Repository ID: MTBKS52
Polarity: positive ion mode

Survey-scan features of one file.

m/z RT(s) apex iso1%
111.988 610 1.1e1 -
158.004 610 2.9e1 -
140.995 610 1.5e1 -
115.970 611 2.2e1 -
361.298 611 1.7e1 -
154.996 612 1.7e1 -
293.202 612 1.1e1 -
130.970 613 3.9e1 -
297.229 613 1.9e1 -
101.079 613 1.2e1 -
135.120 613 3.4e1 -
113.971 614 4.5e1 -
360.296 614 5.8e1 -
141.965 614 4.4e1 -
186.951 614 2.3e1 -
209.192 614 1.2e1 -
159.970 615 1.1e1 -
113.017 615 1.0e1 -
110.025 615 2.4e1 -
191.175 616 2.1e1 -
115.968 616 1.8e1 -
660.331 616 2.7e1 -
705.292 616 1.8e1 -
130.015 616 1.6e1 -
113.020 616 1.5e1 -
515.294 617 2.0e1 -
141.000 617 1.5e1 -
516.288 617 1.3e1 -
731.232 618 4.8e1 -
262.216 618 1.2e1 -
730.232 618 6.3e1 -
367.131 618 5.0e1 53
677.332 618 3.1e1 -
368.133 618 2.9e1 -
182.969 618 1.8e1 -
111.987 618 1.8e1 -
732.256 618 1.3e1 -
779.243 618 1.1e1 -
186.957 619 3.4e1 -
366.130 619 3.0e1 -
135.117 619 2.4e1 -
191.182 619 2.2e1 -
115.971 619 2.0e1 -
156.972 619 1.4e1 -
661.322 619 1.2e1 -
261.216 619 4.6e1 -
406.156 619 1.0e1 -
341.252 620 2.1e1 -
615.252 620 1.2e1 -
158.007 621 1.8e1 -
149.132 621 1.2e1 -
112.520 621 1.3e1 -
169.980 621 1.2e1 -
102.020 622 1.2e1 -
368.635 622 1.0e1 -
151.096 623 1.4e1 -
477.245 623 4.6e1 -
696.352 623 1.1e1 -
474.237 623 1.1e1 -
184.985 624 2.3e1 -
101.077 624 1.0e1 -
186.963 624 3.7e1 -
477.258 626 3.5e1 -
135.121 626 1.3e1 -
128.953 627 3.3e1 -
521.243 627 3.2e1 -
111.527 627 1.9e1 -
153.984 627 1.0e1 -
165.989 628 1.0e1 -
143.962 630 1.8e1 -
139.990 632 2.4e1 -
497.277 632 4.4e1 -
733.237 633 2.3e1 -
113.968 633 4.8e1 -
659.319 633 3.7e1 -
706.282 633 3.3e1 40
366.130 633 2.9e1 -
110.023 633 2.7e1 -
100.514 633 2.2e1 -
286.114 633 1.9e1 -
715.294 633 1.7e1 -
241.880 633 1.2e1 -
705.285 634 4.2e1 -
515.288 634 3.7e1 -
633.223 634 1.4e1 -
358.144 634 1.2e1 -
309.195 634 1.6e1 -
182.971 635 2.0e1 -
569.208 635 1.7e1 -
704.271 635 2.7e1 -
705.775 635 2.4e1 -
468.282 636 2.5e1 -
143.965 636 2.0e1 -
112.522 636 1.0e1 -
336.245 636 2.3e1 -
704.788 636 1.2e1 -
171.992 636 1.1e1 -
293.201 637 3.6e1 -
111.987 637 1.8e1 -
515.298 638 2.8e1 -
